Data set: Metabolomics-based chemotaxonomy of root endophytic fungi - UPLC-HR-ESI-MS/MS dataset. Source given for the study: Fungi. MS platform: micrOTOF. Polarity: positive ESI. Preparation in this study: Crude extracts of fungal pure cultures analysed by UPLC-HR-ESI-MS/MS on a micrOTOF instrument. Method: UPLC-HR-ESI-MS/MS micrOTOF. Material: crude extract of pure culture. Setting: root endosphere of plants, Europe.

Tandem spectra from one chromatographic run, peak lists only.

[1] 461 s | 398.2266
- strong: 161.1270 161.1351 105.0642 105.0708 105.0577 161.1190 161.1432 158.0942 158.1022 159.1180 105.0773 215.1145 262.1068 203.0944 215.1052 262.1171 152.0678 280.1324 155.0821 138.0513 143.0808 147.1200

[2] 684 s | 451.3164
- strong: 260.1260 107.0919 449.3005 175.1396 301.1329 232.1299 149.1062 155.0899 448.3318 201.1620 149.0287 251.1903 304.2266 95.0863 163.1080 175.1144 123.0722 162.0796 188.9761 412.3210 272.1539 300.1528

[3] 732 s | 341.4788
- strong: 95.0801 95.0863 95.0739 95.0925 109.0991 109.0925 96.0922 97.1034
- weak: 96.0860 97.0971 151.1137 109.1057 151.1215 107.0853 97.1096 109.0858 96.0984 103.0494 107.0787 183.1119 183.1720 103.0429
